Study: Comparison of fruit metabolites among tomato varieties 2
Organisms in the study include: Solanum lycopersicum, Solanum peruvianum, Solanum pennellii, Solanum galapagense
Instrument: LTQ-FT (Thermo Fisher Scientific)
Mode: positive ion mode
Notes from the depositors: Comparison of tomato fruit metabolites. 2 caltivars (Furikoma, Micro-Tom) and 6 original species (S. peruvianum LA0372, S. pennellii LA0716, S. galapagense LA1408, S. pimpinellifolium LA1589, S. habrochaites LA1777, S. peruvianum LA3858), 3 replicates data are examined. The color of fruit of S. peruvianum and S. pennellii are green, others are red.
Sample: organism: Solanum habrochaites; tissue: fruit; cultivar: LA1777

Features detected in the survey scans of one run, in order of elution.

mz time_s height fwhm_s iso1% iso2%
228.196 1969 3.5e4 9 - -
810.900 1971 4.0e4 342 - -
381.036 1971 2.8e4 22 - -
1103.702 1971 1.5e4 55 - -
1125.685 1971 1.2e4 63 - -
251.164 1973 3.6e4 5 - -
382.029 1973 1.7e4 16 - -
229.199 1973 1.1e4 15 - -
1119.726 1974 2.9e4 358 - -
843.438 1974 1.5e4 11 - -
470.357 1974 1.3e4 18 - -
274.180 1976 8.3e4 10 - -
236.184 1977 7.3e4 39 - -
235.183 1977 4.7e4 6 - -
187.148 1977 1.3e4 6 - -
207.159 1977 1.2e4 41 - -
782.586 1977 9.1e3 35 - -
469.347 1977 8.7e3 37 - -
249.206 1979 2.8e4 16 - -
382.029 1979 1.9e4 12 - -
610.295 1979 1.7e4 187 - -
1123.642 1979 1.0e4 71 - -
228.197 1979 7.8e3 17 - -
228.196 1981 8.0e4 18 - -
308.001 1981 2.0e4 60 - -
198.185 1982 1.6e4 108 - -
266.233 1984 3.7e4 13 - -
1118.687 1984 7.9e3 33 - -
142.098 1986 4.6e4 17 - -
812.421 1986 1.4e4 53 - -
493.207 1987 1.9e4 21 - -
253.180 1989 2.0e4 22 - -
142.097 1991 3.4e4 7 - -
381.036 1991 2.2e4 7 - -
239.212 1991 1.5e4 42 - -
545.944 1991 1.1e4 34 - -
610.211 1991 9.7e3 45 - -
249.206 1992 2.7e4 7 - -
810.433 1992 1.6e4 23 - -
377.041 1994 7.9e4 17 - -
